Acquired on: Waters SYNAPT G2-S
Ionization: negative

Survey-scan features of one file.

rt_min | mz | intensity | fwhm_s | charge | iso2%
0.57 | 354.897 | 7.5e2 | 33 | - | -
0.57 | 542.249 | 6.5e2 | 10 | - | -
0.57 | 516.229 | 5.7e2 | 16 | - | -
0.59 | 180.990 | 1.2e3 | 18 | - | -
0.59 | 595.315 | 6.6e2 | 10 | - | -
0.59 | 243.983 | 6.6e2 | 19 | - | -
0.59 | 465.259 | 6.0e2 | 16 | - | -
0.59 | 362.873 | 5.4e2 | 23 | - | -
0.59 | 327.231 | 4.8e2 | 8 | - | -
0.60 | 619.335 | 1.2e3 | 22 | - | -
0.60 | 438.261 | 6.3e2 | 15 | - | -
0.60 | 364.179 | 6.1e2 | 13 | - | -
0.60 | 391.251 | 5.7e2 | 16 | - | -
0.60 | 182.978 | 5.2e2 | 10 | - | -
0.60 | 750.242 | 4.1e2 | 7 | - | -
0.62 | 278.085 | 2.8e4 | 7 | 1 | -
0.62 | 469.242 | 1.9e3 | 9 | - | -
0.62 | 322.111 | 1.6e3 | 9 | - | -
0.62 | 263.877 | 1.6e3 | 8 | - | -
0.62 | 265.875 | 1.2e3 | 7 | - | -
0.62 | 165.979 | 1.1e3 | 9 | - | -
0.62 | 248.908 | 9.8e2 | 19 | - | -
0.62 | 289.987 | 6.4e2 | 7 | - | -
0.62 | 333.166 | 5.2e2 | 21 | - | -
0.62 | 568.356 | 5.1e2 | 7 | - | -
0.62 | 350.830 | 4.5e2 | 15 | - | -
0.64 | 401.041 | 6.7e2 | 22 | - | -
0.64 | 281.248 | 6.0e2 | 10 | - | -
0.64 | 527.235 | 5.3e2 | 16 | - | -
0.64 | 308.887 | 5.2e2 | 10 | - | -
0.67 | 498.950 | 1.1e3 | 9 | - | -
0.67 | 597.332 | 1.0e3 | 19 | - | -
0.67 | 441.263 | 8.4e2 | 18 | - | -
0.69 | 216.948 | 1.0e3 | 30 | - | -
0.69 | 239.991 | 5.9e2 | 10 | - | -
0.71 | 294.080 | 1.4e3 | 9 | - | -
0.71 | 162.893 | 4.7e2 | 18 | - | -
0.71 | 267.196 | 4.7e2 | 22 | - | -
0.72 | 171.959 | 8.2e2 | 22 | - | -
0.72 | 323.027 | 8.0e2 | 24 | - | -
0.72 | 166.925 | 6.0e2 | 7 | - | -
0.72 | 356.977 | 5.7e2 | 4 | - | -
0.72 | 525.218 | 5.2e2 | 5 | - | -
0.72 | 185.024 | 5.1e2 | 11 | - | -
0.72 | 309.207 | 4.2e2 | 11 | - | -
0.76 | 498.942 | 1.6e3 | 9 | - | -
0.76 | 363.037 | 4.7e2 | 10 | - | -
0.78 | 340.138 | 1.8e3 | 7 | - | -
0.78 | 342.008 | 5.5e2 | 24 | - | -
0.79 | 305.082 | 1.1e4 | 7 | 1 | -
0.79 | 350.106 | 1.5e3 | 8 | - | -
0.79 | 437.234 | 6.6e2 | 9 | - | -
0.83 | 469.249 | 1.6e3 | 14 | - | -
0.83 | 573.294 | 6.9e2 | 15 | - | -
0.83 | 290.934 | 5.5e2 | 9 | - | -
0.83 | 286.993 | 5.2e2 | 5 | - | -
0.85 | 184.985 | 6.1e2 | 19 | - | -
0.85 | 362.912 | 5.1e2 | 10 | - | -
0.86 | 316.869 | 5.1e2 | 14 | - | -
0.88 | 322.889 | 6.1e2 | 8 | - | -
0.88 | 195.905 | 5.6e2 | 7 | - | -
0.88 | 443.242 | 5.1e2 | 10 | - | -
